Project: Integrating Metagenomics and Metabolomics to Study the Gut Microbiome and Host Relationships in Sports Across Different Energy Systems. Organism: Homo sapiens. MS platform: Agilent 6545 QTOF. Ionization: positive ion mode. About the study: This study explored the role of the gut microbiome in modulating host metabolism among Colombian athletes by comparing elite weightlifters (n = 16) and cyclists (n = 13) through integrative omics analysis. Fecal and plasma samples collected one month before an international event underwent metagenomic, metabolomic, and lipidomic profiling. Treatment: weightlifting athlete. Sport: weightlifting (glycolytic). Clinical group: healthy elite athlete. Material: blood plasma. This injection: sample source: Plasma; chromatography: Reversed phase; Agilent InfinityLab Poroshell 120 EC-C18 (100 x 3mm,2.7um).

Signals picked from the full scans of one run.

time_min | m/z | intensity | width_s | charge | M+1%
0.78 | 691.012 | 2.5e3 | 35 | - | -
0.78 | 111.092 | 1.6e3 | 15 | - | -
0.78 | 350.017 | 1.5e3 | 9 | - | -
0.79 | 145.050 | 7.6e3 | 5 | - | -
0.79 | 114.997 | 7.5e3 | 4 | - | -
0.79 | 85.029 | 6.2e3 | 5 | - | -
0.79 | 133.032 | 6.0e3 | 5 | - | -
0.79 | 230.158 | 4.6e3 | 3 | - | -
0.79 | 243.006 | 4.6e3 | 26 | 1 | 26
0.79 | 141.065 | 3.5e3 | 5 | - | -
0.79 | 229.184 | 2.9e3 | 4 | - | -
0.79 | 111.008 | 2.6e3 | 5 | - | -
0.79 | 229.998 | 2.4e3 | 14 | - | -
0.79 | 157.006 | 2.3e3 | 7 | - | -
0.79 | 174.009 | 2.2e3 | 19 | - | -
0.79 | 262.129 | 2.1e3 | 5 | - | -
0.79 | 99.092 | 1.9e3 | 18 | - | -
0.79 | 367.991 | 1.9e3 | 5 | - | -
0.79 | 110.035 | 1.7e3 | 3 | - | -
0.79 | 130.086 | 1.6e3 | 6 | - | -
0.81 | 241.155 | 5.7e3 | 10 | - | -
0.81 | 112.100 | 4.5e3 | 38 | - | -
0.81 | 300.025 | 1.5e3 | 14 | - | -
0.81 | 110.070 | 1.4e3 | 7 | - | -
0.83 | 107.049 | 8.9e3 | 4 | 1 | 11
0.83 | 109.065 | 8.6e3 | 4 | - | -
0.83 | 182.082 | 8.6e3 | 4 | - | -
0.83 | 527.083 | 8.2e3 | 4 | - | -
0.83 | 103.055 | 7.0e3 | 5 | - | -
0.83 | 108.081 | 5.2e3 | 4 | - | -
0.83 | 117.057 | 4.1e3 | 3 | - | -
0.83 | 329.096 | 3.7e3 | 5 | - | -
0.83 | 174.076 | 2.2e3 | 6 | - | -
0.83 | 345.021 | 1.3e3 | 14 | - | -
0.84 | 137.060 | 6.5e3 | 5 | - | -
0.84 | 819.175 | 3.9e3 | 5 | 1 | 29
0.84 | 135.068 | 1.7e3 | 6 | - | -
0.84 | 316.117 | 1.6e3 | 12 | - | -
0.84 | 171.088 | 1.5e3 | 6 | - | -
0.86 | 114.076 | 6.1e3 | 14 | 1 | 15
0.86 | 161.077 | 2.7e3 | 22 | - | -
0.87 | 86.097 | 1.9e3 | 10 | - | -
0.87 | 90.904 | 1.5e3 | 10 | - | -
0.89 | 154.050 | 7.2e3 | 5 | - | -
0.89 | 97.076 | 1.9e3 | 17 | - | -
0.89 | 186.150 | 1.5e3 | 4 | - | -
0.91 | 276.145 | 6.8e3 | 5 | 1 | 14
0.91 | 108.045 | 5.6e3 | 5 | - | -
0.91 | 693.023 | 1.8e3 | 26 | - | -
0.91 | 171.022 | 1.4e3 | 33 | - | -
0.91 | 663.066 | 1.3e3 | 24 | - | -
0.92 | 257.113 | 2.2e3 | 7 | - | -
0.92 | 344.015 | 2.0e3 | 14 | - | -
0.92 | 110.060 | 2.0e3 | 5 | - | -
0.94 | 477.104 | 7.5e3 | 5 | 1 | 20
0.94 | 317.116 | 1.4e3 | 6 | - | -
0.96 | 348.019 | 2.0e3 | 20 | - | -
0.96 | 368.997 | 1.8e3 | 7 | - | -
0.97 | 142.086 | 4.3e3 | 6 | - | -
0.97 | 124.051 | 2.7e3 | 5 | - | -
0.99 | 144.102 | 2.8e3 | 5 | - | -
0.99 | 167.057 | 2.5e3 | 5 | - | -
0.99 | 85.029 | 2.4e3 | 7 | - | -
1.01 | 692.018 | 3.2e3 | 34 | - | -
1.01 | 159.065 | 2.7e3 | 9 | - | -
1.04 | 262.165 | 4.2e3 | 6 | 1 | 10
1.06 | 89.940 | 1.8e3 | 11 | - | -
1.07 | 166.072 | 2.6e3 | 6 | - | -
1.11 | 70.942 | 2.1e3 | 17 | - | -
1.11 | 158.963 | 1.4e3 | 24 | - | -
1.16 | 174.112 | 1.3e3 | 5 | - | -
1.17 | 151.061 | 4.8e3 | 6 | - | -
1.17 | 98.951 | 1.7e3 | 5 | - | -
1.17 | 294.155 | 1.7e3 | 10 | - | -
1.17 | 137.046 | 1.4e3 | 6 | - | -
1.19 | 132.088 | 7.2e3 | 13 | - | -
1.19 | 88.932 | 7.2e3 | 25 | - | -
1.24 | 170.914 | 1.9e3 | 23 | - | -
1.24 | 247.126 | 1.7e3 | 4 | - | -
1.24 | 117.935 | 1.4e3 | 14 | - | -
1.29 | 367.150 | 1.4e3 | 6 | - | -
1.32 | 225.132 | 1.3e3 | 4 | - | -
1.32 | 279.101 | 1.3e3 | 5 | - | -
1.34 | 146.060 | 4.9e3 | 7 | - | -
1.34 | 136.076 | 4.3e3 | 7 | - | -
1.34 | 112.051 | 3.6e3 | 8 | - | -
1.34 | 174.055 | 1.8e3 | 5 | - | -
1.34 | 122.054 | 1.3e3 | 10 | - | -
1.35 | 120.045 | 2.5e3 | 7 | - | -
1.35 | 192.066 | 1.8e3 | 5 | - | -
1.35 | 117.058 | 1.7e3 | 7 | - | -
1.35 | 154.062 | 1.3e3 | 4 | - | -
1.37 | 121.096 | 6.3e3 | 7 | - | -
1.37 | 121.106 | 6.1e3 | 6 | - | -
1.37 | 121.065 | 4.9e3 | 7 | 1 | 12
1.37 | 79.055 | 2.4e3 | 6 | - | -
1.37 | 209.093 | 2.0e3 | 6 | - | -
1.39 | 105.045 | 8.9e3 | 6 | 1 | 12
1.39 | 131.050 | 7.6e3 | 6 | - | -
1.39 | 102.047 | 7.3e3 | 6 | - | -
1.39 | 105.070 | 5.5e3 | 6 | - | -
1.39 | 511.089 | 3.5e3 | 5 | 1 | 30
1.39 | 149.060 | 2.6e3 | 5 | - | -
1.39 | 104.070 | 2.6e3 | 9 | - | -
1.39 | 104.078 | 2.3e3 | 4 | - | -
1.39 | 101.039 | 1.7e3 | 5 | - | -
1.39 | 119.090 | 1.6e3 | 10 | - | -
1.40 | 102.066 | 1.3e3 | 9 | - | -
1.45 | 290.160 | 1.5e3 | 7 | - | -
1.47 | 132.077 | 4.4e3 | 28 | - | -
1.49 | 119.050 | 1.4e3 | 10 | - | -
1.50 | 116.973 | 2.0e3 | 6 | - | -
1.52 | 116.071 | 1.5e3 | 6 | - | -
1.55 | 106.942 | 2.8e3 | 63 | - | -
1.60 | 300.025 | 1.3e3 | 5 | - | -
1.62 | 118.098 | 1.2e3 | 10 | - | -
1.63 | 84.938 | 1.3e3 | 14 | - | -
1.65 | 224.128 | 5.8e3 | 77 | - | -
1.67 | 137.082 | 2.8e3 | 8 | - | -
1.68 | 110.071 | 3.1e3 | 7 | - | -
1.68 | 122.058 | 1.9e3 | 7 | - | -
1.70 | 67.029 | 1.8e3 | 6 | - | -
1.70 | 123.043 | 1.6e3 | 7 | - | -
1.70 | 87.924 | 1.5e3 | 18 | - | -
1.70 | 113.035 | 1.3e3 | 5 | - | -
1.72 | 163.062 | 4.7e3 | 7 | 1 | 18
1.75 | 290.161 | 1.4e3 | 4 | - | -
1.78 | 180.088 | 4.0e3 | 7 | - | -
1.78 | 75.946 | 3.1e3 | 40 | - | -
1.78 | 384.115 | 2.4e3 | 7 | - | -
1.82 | 160.073 | 4.4e3 | 23 | - | -
1.85 | 173.081 | 1.8e3 | 5 | - | -
1.88 | 232.155 | 5.6e3 | 8 | - | -
1.88 | 233.157 | 1.7e3 | 5 | - | -
1.91 | 110.060 | 2.1e3 | 6 | - | -
1.91 | 98.951 | 1.5e3 | 11 | - | -
1.91 | 165.055 | 1.5e3 | 11 | - | -
1.91 | 121.028 | 1.3e3 | 6 | - | -
2.00 | 98.060 | 4.1e3 | 8 | - | -
2.00 | 143.118 | 1.9e3 | 5 | - | -
2.03 | 232.154 | 6.3e3 | 7 | - | -
2.03 | 100.957 | 1.5e3 | 12 | - | -
2.05 | 100.076 | 1.3e3 | 8 | - | -
2.10 | 72.946 | 2.4e3 | 83 | - | -
2.10 | 76.943 | 1.2e3 | 8 | - | -
2.16 | 195.113 | 7.8e3 | 5 | 1 | 10
2.16 | 98.060 | 1.7e3 | 4 | - | -
2.19 | 99.967 | 1.2e3 | 405 | - | -
2.23 | 71.940 | 3.0e3 | 50 | - | -
2.26 | 73.945 | 6.0e3 | 62 | - | -
2.26 | 97.008 | 2.5e3 | 12 | - | -
2.34 | 93.984 | 2.5e3 | 13 | - | -
2.34 | 303.025 | 1.3e3 | 8 | - | -
2.36 | 89.940 | 2.8e3 | 10 | - | -
2.36 | 114.091 | 2.1e3 | 5 | - | -
2.38 | 60.987 | 6.9e3 | 260 | - | -
2.38 | 184.076 | 1.4e3 | 5 | - | -
2.39 | 117.935 | 1.4e3 | 11 | - | -
2.46 | 189.088 | 7.5e3 | 7 | - | -
2.46 | 189.100 | 6.4e3 | 5 | - | -
2.46 | 103.054 | 5.9e3 | 5 | 1 | 11
2.46 | 127.054 | 5.9e3 | 5 | - | -
2.46 | 116.050 | 5.9e3 | 5 | - | -
2.46 | 463.107 | 5.2e3 | 5 | - | -
2.46 | 141.057 | 4.3e3 | 5 | - | -
2.46 | 550.100 | 3.8e3 | 5 | 1 | 36
2.46 | 157.076 | 3.0e3 | 5 | - | -
2.46 | 77.039 | 2.9e3 | 6 | - | -
2.46 | 409.187 | 2.8e3 | 5 | 1 | 32
2.46 | 105.070 | 2.8e3 | 7 | - | -
2.46 | 147.087 | 2.6e3 | 6 | - | -
2.46 | 128.049 | 2.4e3 | 5 | - | -
2.46 | 145.098 | 2.1e3 | 4 | - | -
2.46 | 243.052 | 2.1e3 | 7 | - | -
2.46 | 145.107 | 2.0e3 | 4 | - | -
2.46 | 754.190 | 1.7e3 | 5 | 1 | 62
2.46 | 227.080 | 1.7e3 | 6 | - | -
2.46 | 116.071 | 1.5e3 | 7 | - | -
2.46 | 91.055 | 1.4e3 | 4 | - | -
2.46 | 145.117 | 1.3e3 | 4 | - | -
2.46 | 104.050 | 1.3e3 | 5 | - | -
2.46 | 116.080 | 1.2e3 | 4 | - | -
2.48 | 140.050 | 2.5e3 | 5 | - | -
2.48 | 158.083 | 2.4e3 | 6 | - | -
2.48 | 95.049 | 1.5e3 | 3 | - | -
2.48 | 128.062 | 1.3e3 | 5 | - | -
2.48 | 147.096 | 1.3e3 | 5 | - | -
2.52 | 72.946 | 2.8e3 | 112 | - | -
2.59 | 105.935 | 4.8e3 | 190 | - | -
2.62 | 91.956 | 1.2e3 | 7 | - | -
2.64 | 106.943 | 2.3e3 | 17 | - | -
2.67 | 55.935 | 3.4e3 | 26 | - | -
2.67 | 132.102 | 2.8e3 | 4 | - | -
2.71 | 132.044 | 2.5e3 | 4 | - | -
2.71 | 77.941 | 1.7e3 | 4 | - | -
2.76 | 173.039 | 1.4e3 | 5 | - | -
2.76 | 157.044 | 1.4e3 | 6 | - | -
2.76 | 165.055 | 1.3e3 | 8 | - | -
2.77 | 90.948 | 7.8e3 | 362 | - | -
2.77 | 353.267 | 1.9e3 | 12 | - | -
